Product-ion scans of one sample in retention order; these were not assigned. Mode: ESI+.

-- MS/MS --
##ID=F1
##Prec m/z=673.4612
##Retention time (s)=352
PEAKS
(87.039, 79)
(101.092, 25)
(108.082, 28)
(115.070, 46)
(117.087, 35)
(137.102, 57)
(175.132, 43)
(186.124, 23)
(200.120, 94)
(203.125, 47)
(229.141, 56)
(258.163, 50)
(273.190, 30)
(319.215, 22)
(337.110, 35)
(365.133, 35)
(417.251, 21)
(621.409, 21)
(670.456, 32)
(670.954, 26)
(671.462, 100)
(671.499, 83)

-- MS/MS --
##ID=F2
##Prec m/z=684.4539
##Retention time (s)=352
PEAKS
(81.027, 7)
(87.038, 7)
(115.071, 7)
(118.089, 8)
(157.101, 6)
(157.119, 6)
(175.130, 6)
(185.114, 9)
(186.121, 6)
(214.137, 7)
(295.006, 6)
(331.221, 5)
(337.099, 6)
(365.138, 5)
(366.138, 8)
(680.946, 18)
(681.447, 41)
(681.551, 8)
(681.950, 13)
(682.455, 13)
(682.575, 5)
(684.451, 100)

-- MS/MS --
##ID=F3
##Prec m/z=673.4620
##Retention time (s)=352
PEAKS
(81.026, 20)
(87.038, 32)
(108.084, 15)
(117.087, 44)
(157.117, 21)
(166.124, 19)
(175.132, 39)
(200.120, 43)
(229.142, 44)
(233.174, 29)
(235.161, 14)
(258.163, 37)
(261.169, 18)
(287.182, 30)
(287.685, 17)
(337.108, 15)
(365.135, 35)
(506.336, 20)
(533.338, 14)
(670.443, 14)
(670.947, 16)
(671.471, 100)

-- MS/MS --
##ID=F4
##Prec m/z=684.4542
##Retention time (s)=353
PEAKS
(115.072, 8)
(117.088, 4)
(185.114, 6)
(227.131, 7)
(297.028, 10)
(315.034, 5)
(337.110, 3)
(338.115, 3)
(365.135, 7)
(366.141, 5)
(367.143, 5)
(398.224, 4)
(445.278, 4)
(497.383, 4)
(619.409, 4)
(661.447, 5)
(680.435, 5)
(680.944, 23)
(681.445, 15)
(681.950, 10)
(682.495, 7)
(684.454, 100)

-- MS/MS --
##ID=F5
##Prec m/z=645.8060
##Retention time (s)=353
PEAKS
(87.037, 22)
(99.073, 20)
(101.095, 14)
(108.081, 47)
(115.071, 30)
(117.086, 100)
(137.104, 42)
(157.119, 25)
(159.137, 9)
(166.127, 39)
(175.130, 88)
(195.150, 20)
(224.168, 10)
(233.173, 38)
(234.177, 9)
(291.221, 25)
(337.105, 67)
(349.259, 13)
(425.310, 16)
(483.361, 10)
(643.411, 10)
(643.483, 28)

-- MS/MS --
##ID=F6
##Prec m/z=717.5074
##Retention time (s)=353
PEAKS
(99.077, 42)
(115.072, 23)
(117.087, 94)
(157.099, 34)
(157.120, 41)
(175.133, 68)
(186.122, 75)
(215.146, 77)
(233.175, 51)
(235.161, 20)
(244.164, 100)
(273.190, 44)
(302.206, 26)
(302.709, 25)
(331.224, 41)
(371.242, 27)
(389.250, 57)
(447.303, 32)
(505.335, 40)
(563.377, 43)
(621.418, 36)
(715.524, 58)

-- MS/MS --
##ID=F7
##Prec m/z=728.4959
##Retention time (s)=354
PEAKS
(108.083, 4)
(337.104, 100)
(338.107, 17)
(413.262, 4)
(724.469, 15)
(724.969, 23)
(725.471, 10)
(726.515, 6)
(728.496, 93)

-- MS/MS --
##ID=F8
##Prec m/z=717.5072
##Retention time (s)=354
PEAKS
(81.027, 34)
(99.076, 21)
(117.088, 70)
(157.101, 38)
(157.121, 18)
(175.132, 86)
(186.122, 100)
(215.145, 89)
(233.173, 37)
(244.166, 92)
(273.186, 63)
(291.215, 21)
(302.207, 35)
(360.252, 30)
(389.252, 40)
(447.294, 34)
(448.298, 25)
(505.333, 23)
(563.379, 35)
(621.419, 27)
(679.455, 17)
(715.533, 23)

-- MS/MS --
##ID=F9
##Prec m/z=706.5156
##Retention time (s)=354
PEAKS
(87.039, 18)
(99.076, 32)
(101.092, 27)
(108.082, 54)
(115.074, 24)
(117.087, 70)
(137.104, 48)
(157.118, 22)
(166.125, 36)
(175.130, 100)
(195.148, 17)
(204.152, 49)
(233.175, 79)
(262.196, 22)
(291.216, 51)
(309.227, 18)
(337.103, 71)
(349.257, 19)
(365.140, 78)
(702.457, 20)
(702.952, 96)
(703.458, 57)

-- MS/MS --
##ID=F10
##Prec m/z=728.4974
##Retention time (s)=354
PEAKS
(337.105, 62)
(338.110, 8)
(724.463, 4)
(724.967, 11)
(725.469, 12)
(725.550, 3)
(725.975, 3)
(728.497, 100)

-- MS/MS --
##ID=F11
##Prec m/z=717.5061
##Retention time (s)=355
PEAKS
(99.077, 22)
(115.070, 28)
(117.087, 89)
(157.100, 34)
(175.130, 39)
(186.122, 100)
(214.134, 17)
(215.144, 84)
(233.174, 35)
(244.165, 67)
(273.187, 63)
(302.207, 25)
(313.196, 23)
(331.223, 24)
(389.252, 34)
(447.291, 39)
(505.333, 36)
(563.379, 30)
(564.374, 16)
(621.421, 31)
(679.459, 22)
(715.530, 18)

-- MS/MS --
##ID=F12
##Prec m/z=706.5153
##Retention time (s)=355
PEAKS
(99.075, 18)
(101.091, 25)
(108.082, 74)
(115.072, 41)
(117.087, 82)
(137.104, 54)
(157.119, 27)
(166.126, 45)
(175.132, 100)
(195.149, 29)
(204.153, 52)
(233.174, 93)
(262.195, 34)
(291.218, 22)
(337.104, 29)
(365.136, 85)
(367.270, 14)
(425.309, 13)
(702.954, 63)
(703.458, 52)
(703.527, 13)
(703.958, 18)

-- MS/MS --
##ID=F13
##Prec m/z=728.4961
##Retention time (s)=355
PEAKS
(117.091, 1)
(166.125, 1)
(186.126, 2)
(215.144, 1)
(244.164, 1)
(302.206, 1)
(337.106, 9)
(338.106, 2)
(415.354, 1)
(445.282, 1)
(447.284, 1)
(505.334, 1)
(563.375, 1)
(718.003, 1)
(724.458, 2)
(724.969, 10)
(725.466, 4)
(725.573, 1)
(725.980, 2)
(726.018, 3)
(726.508, 3)
(728.495, 100)

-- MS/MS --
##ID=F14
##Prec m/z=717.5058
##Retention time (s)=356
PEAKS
(81.026, 19)
(99.077, 23)
(101.091, 14)
(115.068, 19)
(117.088, 61)
(157.101, 34)
(175.131, 39)
(185.117, 21)
(186.123, 100)
(215.144, 61)
(233.173, 24)
(243.158, 14)
(244.166, 60)
(273.186, 35)
(302.207, 23)
(389.250, 41)
(447.293, 32)
(505.337, 40)
(506.337, 16)
(563.377, 20)
(621.416, 21)
(679.465, 16)

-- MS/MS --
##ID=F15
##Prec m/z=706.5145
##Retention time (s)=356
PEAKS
(87.039, 23)
(99.076, 22)
(108.081, 62)
(115.071, 35)
(117.087, 74)
(137.103, 49)
(157.121, 24)
(166.125, 39)
(175.131, 92)
(176.133, 19)
(195.148, 17)
(204.153, 54)
(233.174, 100)
(262.196, 34)
(291.216, 30)
(320.242, 13)
(365.138, 50)
(366.140, 17)
(367.266, 13)
(425.314, 16)
(702.957, 48)
(703.461, 23)

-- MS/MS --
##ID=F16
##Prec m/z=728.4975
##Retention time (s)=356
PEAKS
(175.128, 2)
(215.143, 1)
(244.166, 2)
(337.115, 1)
(371.244, 1)
(389.253, 1)
(415.359, 2)
(447.284, 1)
(505.335, 1)
(563.374, 1)
(621.424, 1)
(679.454, 1)
(724.467, 1)
(724.970, 6)
(725.475, 3)
(725.590, 1)
(725.966, 2)
(726.015, 1)
(726.481, 1)
(726.518, 1)
(726.977, 1)
(728.496, 100)

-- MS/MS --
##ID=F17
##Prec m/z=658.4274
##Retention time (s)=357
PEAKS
(117.088, 14)
(175.126, 10)
(186.122, 20)
(215.145, 14)
(228.817, 8)
(244.168, 12)
(247.831, 18)
(248.162, 11)
(267.176, 24)
(273.188, 7)
(286.861, 9)
(380.249, 17)
(409.269, 16)
(438.285, 24)
(447.299, 8)
(467.309, 14)
(496.340, 11)
(497.334, 8)
(505.336, 8)
(563.363, 11)
(656.444, 8)
(658.427, 100)

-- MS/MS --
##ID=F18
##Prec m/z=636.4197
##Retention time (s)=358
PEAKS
(121.085, 26)
(133.080, 43)
(167.108, 26)
(175.095, 38)
(183.062, 27)
(221.116, 26)
(221.137, 23)
(295.148, 26)
(320.183, 24)
(325.199, 54)
(338.096, 26)
(359.305, 26)
(365.784, 23)
(407.299, 34)
(499.275, 39)
(569.098, 24)
(633.367, 70)
(633.439, 100)
(633.933, 46)
(634.070, 26)
(634.435, 75)
(634.485, 45)

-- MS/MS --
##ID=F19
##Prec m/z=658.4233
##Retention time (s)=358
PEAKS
(99.076, 12)
(175.129, 10)
(186.126, 16)
(215.144, 14)
(244.164, 15)
(247.828, 15)
(248.163, 15)
(255.159, 8)
(267.174, 32)
(273.187, 8)
(380.248, 12)
(380.749, 12)
(409.266, 23)
(438.286, 39)
(447.295, 14)
(467.308, 21)
(467.800, 10)
(496.334, 18)
(525.346, 18)
(621.380, 9)
(632.435, 12)
(658.426, 100)

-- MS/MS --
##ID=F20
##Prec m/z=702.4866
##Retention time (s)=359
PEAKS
(87.039, 52)
(99.074, 19)
(101.091, 20)
(108.082, 27)
(115.071, 33)
(117.088, 58)
(137.104, 31)
(175.131, 100)
(200.120, 68)
(204.151, 15)
(206.138, 17)
(229.143, 37)
(233.172, 60)
(258.164, 16)
(287.183, 34)
(365.138, 84)
(417.240, 18)
(476.311, 19)
(698.547, 19)
(699.490, 27)
(699.530, 24)
(699.996, 15)

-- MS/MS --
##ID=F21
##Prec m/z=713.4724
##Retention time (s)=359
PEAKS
(117.087, 11)
(157.101, 10)
(175.133, 8)
(185.114, 13)
(186.123, 8)
(214.135, 12)
(215.145, 9)
(233.172, 11)
(243.157, 7)
(244.166, 6)
(291.228, 6)
(302.208, 9)
(329.198, 8)
(389.260, 10)
(445.283, 12)
(447.290, 7)
(505.336, 8)
(563.371, 8)
(621.419, 10)
(711.494, 12)
(711.532, 10)
(713.474, 100)

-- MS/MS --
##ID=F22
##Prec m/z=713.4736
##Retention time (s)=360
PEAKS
(81.026, 4)
(115.070, 5)
(157.100, 3)
(175.133, 5)
(186.126, 4)
(200.122, 3)
(215.129, 4)
(267.178, 4)
(273.186, 4)
(331.209, 3)
(445.253, 4)
(445.280, 5)
(447.294, 7)
(561.364, 4)
(619.393, 6)
(679.464, 3)
(710.481, 5)
(710.806, 5)
(711.014, 3)
(711.504, 5)
(711.540, 4)
(713.470, 100)

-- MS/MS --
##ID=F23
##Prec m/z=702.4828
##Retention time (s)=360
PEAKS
(81.024, 28)
(87.038, 63)
(99.075, 38)
(108.082, 42)
(115.071, 24)
(117.088, 32)
(157.120, 35)
(175.126, 47)
(186.121, 33)
(200.119, 100)
(215.145, 19)
(229.139, 48)
(233.174, 22)
(244.165, 22)
(258.161, 54)
(264.178, 19)
(287.184, 20)
(331.737, 21)
(365.139, 50)
(699.453, 20)
(699.504, 24)
(700.507, 21)

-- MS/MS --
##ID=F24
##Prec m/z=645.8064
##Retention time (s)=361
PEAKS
(87.040, 15)
(99.074, 12)
(108.081, 24)
(115.071, 12)
(117.088, 100)
(118.090, 8)
(137.106, 15)
(138.103, 7)
(157.120, 19)
(166.124, 17)
(175.130, 22)
(195.151, 12)
(204.150, 11)
(233.174, 37)
(255.236, 7)
(291.211, 12)
(337.106, 70)
(349.256, 9)
(367.266, 10)
(642.490, 13)
(643.418, 14)
(643.451, 17)

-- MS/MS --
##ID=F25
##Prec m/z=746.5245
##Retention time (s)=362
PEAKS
(81.026, 16)
(115.072, 32)
(117.086, 54)
(157.101, 35)
(175.131, 45)
(186.122, 100)
(206.139, 15)
(215.144, 82)
(233.174, 30)
(244.166, 53)
(273.186, 75)
(302.208, 26)
(331.217, 14)
(360.252, 20)
(389.252, 23)
(447.297, 24)
(505.335, 21)
(563.379, 18)
(679.457, 15)
(737.501, 14)
(743.550, 15)
(744.847, 36)

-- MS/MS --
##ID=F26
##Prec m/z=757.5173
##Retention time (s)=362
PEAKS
(117.086, 2)
(159.136, 2)
(186.120, 1)
(228.083, 1)
(244.161, 1)
(291.222, 2)
(322.740, 1)
(337.115, 2)
(389.268, 1)
(401.356, 1)
(445.237, 2)
(561.350, 1)
(563.379, 1)
(753.490, 1)
(753.555, 1)
(754.491, 2)
(754.562, 1)
(755.027, 4)
(755.149, 1)
(755.537, 7)
(755.589, 3)
(757.518, 100)

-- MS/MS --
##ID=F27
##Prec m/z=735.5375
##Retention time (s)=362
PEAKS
(87.040, 20)
(99.075, 13)
(108.081, 59)
(115.072, 18)
(117.087, 68)
(137.103, 43)
(157.118, 11)
(166.123, 16)
(173.114, 11)
(175.130, 100)
(200.124, 11)
(204.153, 66)
(231.156, 13)
(233.174, 97)
(244.165, 11)
(262.197, 40)
(291.217, 23)
(337.106, 21)
(425.318, 22)
(496.832, 14)
(731.477, 11)
(733.538, 22)

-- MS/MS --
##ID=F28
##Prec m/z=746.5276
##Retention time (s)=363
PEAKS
(81.025, 30)
(101.092, 35)
(115.070, 27)
(117.088, 63)
(157.102, 27)
(157.121, 21)
(175.131, 39)
(186.122, 93)
(214.136, 25)
(215.145, 100)
(233.174, 47)
(244.167, 82)
(273.186, 75)
(302.209, 54)
(302.707, 19)
(389.253, 38)
(447.293, 51)
(505.336, 37)
(563.376, 36)
(621.419, 25)
(679.466, 25)
(744.845, 43)

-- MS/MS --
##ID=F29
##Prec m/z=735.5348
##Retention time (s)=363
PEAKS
(87.038, 16)
(99.077, 13)
(101.091, 16)
(108.082, 37)
(115.071, 14)
(117.087, 58)
(137.106, 18)
(157.118, 23)
(159.135, 13)
(166.126, 47)
(175.132, 78)
(176.137, 16)
(195.147, 31)
(204.153, 41)
(233.172, 100)
(234.177, 11)
(262.194, 31)
(291.215, 33)
(320.243, 13)
(367.265, 10)
(425.310, 15)
(733.493, 11)

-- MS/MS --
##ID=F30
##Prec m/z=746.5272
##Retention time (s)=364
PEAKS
(81.025, 25)
(99.076, 32)
(115.072, 27)
(117.088, 56)
(157.100, 32)
(175.131, 54)
(185.115, 30)
(186.122, 100)
(215.143, 90)
(233.175, 34)
(244.166, 79)
(273.186, 67)
(302.205, 43)
(331.225, 26)
(360.251, 26)
(389.254, 39)
(447.292, 29)
(505.332, 36)
(563.374, 31)
(621.420, 28)
(737.504, 21)
(744.842, 34)

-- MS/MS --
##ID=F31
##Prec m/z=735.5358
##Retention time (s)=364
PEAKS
(99.077, 12)
(101.092, 15)
(108.081, 64)
(115.072, 24)
(117.087, 60)
(137.104, 38)
(157.121, 25)
(166.128, 24)
(175.131, 100)
(195.146, 17)
(204.155, 48)
(231.162, 11)
(233.173, 64)
(234.176, 13)
(262.196, 51)
(291.216, 26)
(320.238, 14)
(367.268, 15)
(425.319, 12)
(483.351, 9)
(541.398, 15)
(733.502, 9)

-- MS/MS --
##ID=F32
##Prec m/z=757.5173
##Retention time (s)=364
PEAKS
(117.088, 1)
(157.121, 1)
(175.131, 1)
(215.145, 1)
(233.180, 1)
(244.168, 1)
(273.185, 1)
(302.209, 1)
(337.106, 1)
(389.265, 1)
(445.218, 1)
(446.247, 1)
(448.308, 1)
(505.337, 1)
(563.366, 1)
(621.418, 1)
(753.560, 1)
(754.508, 1)
(755.041, 2)
(755.473, 1)
(755.546, 2)
(757.517, 100)

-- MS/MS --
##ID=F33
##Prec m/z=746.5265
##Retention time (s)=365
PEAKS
(81.025, 22)
(99.076, 27)
(101.091, 24)
(115.071, 24)
(117.087, 59)
(157.101, 41)
(157.120, 23)
(175.131, 41)
(185.114, 28)
(186.123, 100)
(214.136, 23)
(215.144, 91)
(233.174, 34)
(244.166, 67)
(273.186, 54)
(302.208, 51)
(331.227, 24)
(389.253, 33)
(447.292, 40)
(505.339, 25)
(621.420, 24)
(679.459, 22)

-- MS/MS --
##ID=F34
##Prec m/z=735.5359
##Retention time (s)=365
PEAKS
(87.039, 25)
(99.077, 21)
(101.092, 21)
(108.082, 56)
(115.072, 36)
(117.087, 72)
(137.104, 39)
(157.120, 24)
(166.125, 33)
(175.131, 100)
(176.133, 10)
(195.146, 20)
(204.152, 39)
(233.174, 85)
(262.196, 36)
(291.216, 27)
(291.717, 14)
(349.263, 12)
(367.269, 13)
(425.314, 14)
(541.392, 9)
(599.432, 10)

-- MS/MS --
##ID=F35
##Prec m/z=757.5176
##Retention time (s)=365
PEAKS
(117.088, 1)
(175.130, 1)
(186.123, 1)
(215.142, 1)
(233.176, 1)
(244.165, 1)
(273.189, 1)
(302.206, 1)
(331.214, 1)
(337.106, 1)
(389.244, 1)
(445.235, 1)
(447.291, 1)
(505.347, 1)
(622.427, 1)
(679.447, 1)
(737.509, 1)
(747.031, 1)
(755.043, 4)
(755.462, 1)
(755.552, 3)
(757.518, 100)

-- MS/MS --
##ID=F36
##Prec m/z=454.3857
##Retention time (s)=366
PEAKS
(95.081, 15)
(111.113, 9)
(133.082, 12)
(139.050, 12)
(149.054, 13)
(154.120, 12)
(169.165, 10)
(191.118, 9)
(196.134, 23)
(211.177, 9)
(310.035, 9)
(361.079, 8)
(380.175, 11)
(397.372, 15)
(406.379, 11)
(418.373, 18)
(436.317, 21)
(436.377, 100)
(437.345, 16)
(437.380, 49)
(437.416, 17)
(439.363, 9)

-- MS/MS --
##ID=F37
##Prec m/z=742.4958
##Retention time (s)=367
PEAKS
(99.075, 16)
(117.087, 33)
(157.121, 13)
(175.130, 19)
(185.113, 17)
(186.122, 33)
(215.144, 39)
(233.176, 16)
(243.159, 12)
(244.167, 26)
(273.184, 17)
(302.207, 12)
(389.260, 19)
(429.374, 22)
(447.295, 22)
(505.339, 24)
(563.379, 13)
(677.446, 12)
(679.463, 13)
(737.495, 14)
(739.554, 13)
(742.498, 100)

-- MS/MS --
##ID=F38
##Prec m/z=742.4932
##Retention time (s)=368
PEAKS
(81.025, 5)
(99.077, 6)
(115.075, 5)
(117.086, 9)
(175.130, 6)
(185.115, 8)
(186.119, 8)
(215.147, 10)
(233.173, 10)
(243.159, 5)
(244.165, 7)
(273.186, 7)
(301.200, 5)
(302.712, 6)
(429.377, 9)
(506.338, 5)
(563.378, 8)
(621.421, 7)
(739.552, 7)
(740.011, 6)
(740.513, 5)
(742.492, 100)

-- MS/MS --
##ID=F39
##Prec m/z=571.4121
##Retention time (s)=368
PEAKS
(81.027, 47)
(115.109, 78)
(117.088, 29)
(173.126, 17)
(173.154, 59)
(174.154, 14)
(185.133, 54)
(214.152, 81)
(231.195, 17)
(233.171, 19)
(243.170, 15)
(255.153, 18)
(261.110, 21)
(290.242, 16)
(301.222, 18)
(317.173, 20)
(337.101, 42)
(365.134, 15)
(387.269, 17)
(429.286, 21)
(493.417, 29)
(569.439, 100)

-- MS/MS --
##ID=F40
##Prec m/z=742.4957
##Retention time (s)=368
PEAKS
(117.086, 8)
(149.056, 4)
(175.132, 12)
(185.115, 4)
(186.120, 11)
(214.136, 4)
(215.146, 8)
(243.153, 5)
(244.165, 5)
(273.175, 6)
(302.210, 10)
(303.210, 4)
(476.327, 4)
(503.320, 10)
(506.344, 6)
(621.412, 6)
(679.458, 5)
(739.572, 13)
(740.005, 5)
(740.521, 5)
(740.571, 9)
(742.493, 100)

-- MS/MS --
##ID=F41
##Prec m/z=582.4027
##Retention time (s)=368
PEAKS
(260.234, 4)
(262.233, 2)
(267.120, 3)
(268.236, 2)
(272.175, 2)
(337.089, 3)
(337.114, 2)
(365.138, 2)
(394.350, 3)
(404.038, 2)
(409.335, 2)
(449.188, 4)
(561.515, 5)
(562.500, 2)
(579.359, 3)
(579.421, 4)
(579.519, 3)
(579.923, 4)
(580.358, 4)
(580.441, 3)
(580.668, 2)
(582.403, 100)

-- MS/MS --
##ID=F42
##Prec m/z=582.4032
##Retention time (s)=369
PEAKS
(95.084, 3)
(123.036, 2)
(173.149, 3)
(185.009, 2)
(244.215, 3)
(249.203, 2)
(260.239, 4)
(261.237, 3)
(267.156, 3)
(341.320, 2)
(353.282, 2)
(397.337, 2)
(441.296, 2)
(558.013, 3)
(561.506, 5)
(569.992, 2)
(579.415, 5)
(579.447, 3)
(579.492, 2)
(579.674, 2)
(580.432, 6)
(582.401, 100)

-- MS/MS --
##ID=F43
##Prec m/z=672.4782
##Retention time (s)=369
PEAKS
(81.025, 19)
(101.097, 16)
(108.080, 56)
(117.087, 100)
(157.101, 15)
(157.122, 29)
(175.130, 86)
(186.127, 23)
(195.146, 15)
(195.802, 16)
(215.148, 24)
(224.170, 29)
(233.174, 51)
(244.166, 22)
(253.854, 16)
(273.186, 23)
(424.365, 16)
(447.292, 21)
(448.299, 16)
(668.795, 20)
(669.486, 35)
(670.484, 23)

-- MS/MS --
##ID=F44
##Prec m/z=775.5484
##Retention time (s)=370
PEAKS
(81.027, 45)
(99.075, 36)
(117.086, 81)
(175.130, 54)
(186.122, 98)
(215.144, 78)
(233.179, 35)
(244.166, 100)
(273.188, 61)
(291.215, 35)
(302.208, 55)
(302.713, 27)
(331.227, 27)
(337.103, 29)
(389.250, 29)
(447.294, 45)
(505.343, 28)
(621.413, 49)
(737.508, 27)
(738.503, 27)
(773.576, 27)
(775.540, 43)

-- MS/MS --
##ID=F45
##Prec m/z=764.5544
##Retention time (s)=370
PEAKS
(87.040, 13)
(99.077, 21)
(108.082, 19)
(115.068, 20)
(117.087, 69)
(137.102, 44)
(166.125, 28)
(175.131, 100)
(204.153, 73)
(224.170, 14)
(233.172, 58)
(251.182, 18)
(262.193, 41)
(292.216, 27)
(320.242, 16)
(349.261, 15)
(350.262, 14)
(425.322, 12)
(760.570, 14)
(761.560, 16)
(762.496, 11)
(762.530, 15)

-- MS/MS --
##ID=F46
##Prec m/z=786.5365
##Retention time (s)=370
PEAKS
(101.091, 3)
(117.087, 3)
(184.073, 2)
(228.143, 2)
(233.175, 3)
(271.119, 2)
(337.110, 3)
(338.099, 2)
(365.131, 6)
(366.140, 7)
(445.240, 3)
(471.303, 3)
(471.351, 2)
(782.521, 2)
(782.582, 2)
(783.554, 5)
(783.597, 7)
(783.776, 2)
(784.031, 3)
(784.598, 4)
(784.647, 3)
(786.537, 100)

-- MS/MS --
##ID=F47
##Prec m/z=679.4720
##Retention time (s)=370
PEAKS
(247.833, 4)
(337.107, 40)
(338.108, 10)
(365.137, 100)
(366.139, 22)
(438.289, 7)
(467.311, 7)
(677.493, 8)

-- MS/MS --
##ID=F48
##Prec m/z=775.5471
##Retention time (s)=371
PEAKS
(81.026, 20)
(115.074, 22)
(117.087, 54)
(175.131, 53)
(185.113, 20)
(186.122, 41)
(214.134, 21)
(215.145, 100)
(233.175, 30)
(244.163, 87)
(273.186, 39)
(302.203, 48)
(302.707, 25)
(331.226, 26)
(337.103, 22)
(389.252, 35)
(447.294, 36)
(505.331, 36)
(563.378, 26)
(621.419, 23)
(679.459, 23)
(737.512, 21)

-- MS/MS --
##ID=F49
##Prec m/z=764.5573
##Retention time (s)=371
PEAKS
(87.040, 14)
(101.091, 13)
(108.081, 19)
(115.070, 30)
(117.087, 68)
(137.104, 60)
(157.120, 19)
(166.124, 51)
(175.130, 100)
(195.146, 16)
(204.149, 39)
(224.169, 13)
(233.174, 74)
(262.194, 37)
(289.202, 9)
(291.217, 29)
(337.109, 10)
(349.256, 18)
(367.269, 13)
(421.236, 10)
(425.312, 14)
(483.355, 20)

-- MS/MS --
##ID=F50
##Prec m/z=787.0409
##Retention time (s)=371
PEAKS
(115.071, 2)
(157.097, 2)
(175.134, 2)
(201.126, 1)
(233.174, 1)
(273.183, 1)
(302.156, 1)
(302.207, 3)
(337.101, 1)
(365.133, 7)
(366.137, 2)
(389.262, 2)
(737.517, 2)
(783.549, 2)
(783.591, 4)
(784.064, 2)
(784.557, 4)
(785.066, 2)
(785.164, 2)
(785.471, 2)
(785.529, 20)
(787.039, 100)

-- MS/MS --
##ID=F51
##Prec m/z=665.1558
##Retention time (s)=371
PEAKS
(87.039, 20)
(99.073, 26)
(101.092, 12)
(108.080, 25)
(115.069, 18)
(117.088, 100)
(137.107, 16)
(157.119, 11)
(166.125, 28)
(175.130, 76)
(204.153, 20)
(233.173, 41)
(234.178, 11)
(291.217, 21)
(365.141, 14)
(425.314, 13)
(661.347, 18)
(661.468, 20)
(661.955, 15)
(662.359, 14)
(663.468, 37)
(663.553, 11)

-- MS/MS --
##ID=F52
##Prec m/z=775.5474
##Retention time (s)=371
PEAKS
(99.078, 23)
(101.093, 26)
(115.071, 30)
(117.087, 55)
(157.101, 24)
(157.120, 25)
(175.131, 52)
(185.115, 24)
(186.122, 100)
(215.144, 77)
(233.172, 27)
(244.163, 62)
(273.187, 51)
(302.207, 52)
(331.226, 20)
(337.105, 19)
(389.253, 31)
(447.292, 34)
(505.340, 32)
(563.379, 28)
(621.421, 34)
(679.461, 20)

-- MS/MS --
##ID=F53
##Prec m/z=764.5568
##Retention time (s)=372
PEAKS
(87.041, 7)
(99.077, 14)
(101.091, 13)
(108.081, 38)
(115.071, 17)
(117.087, 39)
(137.104, 47)
(157.122, 11)
(166.126, 33)
(173.117, 8)
(175.131, 100)
(195.147, 24)
(204.153, 45)
(215.167, 7)
(224.169, 7)
(233.173, 73)
(262.197, 22)
(291.216, 34)
(320.232, 7)
(349.260, 11)
(367.269, 18)
(483.354, 9)

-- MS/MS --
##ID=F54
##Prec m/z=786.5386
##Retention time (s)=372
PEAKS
(101.089, 1)
(175.131, 1)
(186.121, 1)
(215.141, 1)
(233.179, 1)
(273.184, 2)
(360.245, 1)
(365.136, 5)
(389.265, 1)
(488.331, 1)
(505.336, 1)
(563.376, 1)
(588.531, 1)
(621.415, 1)
(775.552, 1)
(783.059, 1)
(783.550, 1)
(783.582, 1)
(783.926, 1)
(784.060, 5)
(784.562, 4)
(786.539, 100)

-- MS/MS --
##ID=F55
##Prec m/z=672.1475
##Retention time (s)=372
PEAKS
(99.076, 18)
(101.095, 31)
(108.082, 70)
(115.073, 35)
(117.087, 100)
(137.103, 74)
(166.128, 47)
(175.130, 67)
(186.124, 21)
(195.146, 49)
(205.192, 34)
(206.140, 17)
(215.147, 26)
(233.174, 39)
(244.170, 20)
(279.198, 20)
(425.383, 48)
(447.294, 21)
(456.317, 18)
(505.336, 26)
(563.376, 30)
(669.502, 21)

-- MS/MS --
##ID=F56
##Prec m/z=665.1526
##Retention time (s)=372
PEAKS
(83.080, 13)
(87.039, 24)
(99.078, 38)
(108.082, 100)
(115.073, 21)
(117.087, 95)
(137.105, 42)
(159.134, 17)
(175.131, 58)
(233.169, 25)
(291.218, 27)
(292.222, 12)
(309.234, 13)
(365.138, 17)
(551.335, 13)
(599.436, 11)
(661.356, 18)
(661.454, 30)
(662.368, 15)
(663.358, 14)
(663.455, 35)
(663.510, 24)

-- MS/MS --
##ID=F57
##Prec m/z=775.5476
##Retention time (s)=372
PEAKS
(101.091, 26)
(115.071, 21)
(117.087, 62)
(157.104, 21)
(175.131, 51)
(186.123, 81)
(206.140, 21)
(215.144, 76)
(233.175, 35)
(244.164, 100)
(273.185, 78)
(302.209, 55)
(331.227, 34)
(360.249, 23)
(389.255, 28)
(447.295, 34)
(505.339, 27)
(563.379, 34)
(621.416, 36)
(679.459, 29)
(737.506, 26)
(772.013, 22)

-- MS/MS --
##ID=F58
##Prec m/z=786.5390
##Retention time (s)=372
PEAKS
(159.135, 1)
(175.136, 1)
(186.122, 1)
(215.153, 1)
(233.174, 1)
(244.168, 1)
(273.194, 1)
(302.207, 1)
(365.134, 3)
(389.248, 1)
(487.323, 1)
(505.334, 1)
(563.365, 1)
(677.442, 1)
(775.553, 1)
(783.047, 1)
(783.581, 1)
(783.633, 1)
(784.064, 2)
(784.569, 4)
(786.538, 100)

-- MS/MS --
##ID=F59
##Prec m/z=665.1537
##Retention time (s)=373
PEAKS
(99.076, 20)
(101.092, 14)
(108.082, 61)
(115.072, 34)
(117.087, 100)
(137.106, 23)
(157.118, 17)
(166.126, 20)
(175.131, 95)
(195.149, 17)
(204.154, 12)
(233.174, 81)
(251.183, 11)
(291.216, 19)
(309.231, 15)
(423.363, 13)
(495.269, 17)
(661.359, 13)
(661.463, 11)
(662.362, 27)
(663.355, 12)
(663.478, 36)

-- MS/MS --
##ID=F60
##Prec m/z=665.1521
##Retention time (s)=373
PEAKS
(87.039, 20)
(99.075, 12)
(101.092, 15)
(108.082, 67)
(115.070, 20)
(117.087, 100)
(137.104, 51)
(157.123, 40)
(166.126, 23)
(173.109, 10)
(175.131, 88)
(233.173, 46)
(291.221, 18)
(347.245, 9)
(349.264, 10)
(425.310, 13)
(483.358, 12)
(495.258, 11)
(607.392, 13)
(662.360, 13)
(663.459, 36)
(663.518, 17)

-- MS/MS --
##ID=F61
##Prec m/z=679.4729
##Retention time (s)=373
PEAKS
(99.077, 5)
(117.087, 5)
(186.122, 6)
(247.827, 6)
(267.177, 7)
(273.184, 4)
(305.873, 6)
(337.105, 44)
(338.108, 15)
(365.137, 100)
(366.141, 25)
(409.271, 9)
(438.286, 5)
(438.792, 4)
(495.317, 4)
(496.330, 5)
(496.835, 5)
(524.341, 4)
(525.349, 5)
(677.450, 6)

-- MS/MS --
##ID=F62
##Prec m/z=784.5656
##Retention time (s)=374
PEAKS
(115.071, 44)
(117.085, 50)
(157.100, 35)
(175.132, 69)
(244.167, 21)
(273.183, 24)
(329.191, 19)
(331.193, 21)
(360.246, 22)
(365.133, 82)
(366.142, 19)
(389.256, 48)
(447.305, 31)
(505.331, 34)
(563.370, 25)
(621.415, 42)
(679.460, 34)
(737.508, 25)
(780.991, 23)
(782.191, 19)
(782.565, 31)
(784.566, 100)

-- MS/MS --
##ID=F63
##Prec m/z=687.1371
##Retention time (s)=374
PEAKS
(99.077, 3)
(115.075, 4)
(117.088, 11)
(137.103, 4)
(175.130, 11)
(204.150, 5)
(233.176, 5)
(291.208, 4)
(305.870, 5)
(331.207, 4)
(365.134, 5)
(409.768, 4)
(467.338, 4)
(496.327, 4)
(553.362, 4)
(603.446, 10)
(604.445, 8)
(606.172, 3)
(683.554, 6)
(684.492, 3)
(685.471, 7)
(687.134, 100)

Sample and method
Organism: Homo sapiens
MS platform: maXis
Material: skin
Clinical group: healthy
Study: DrugMetabolism
Keywords: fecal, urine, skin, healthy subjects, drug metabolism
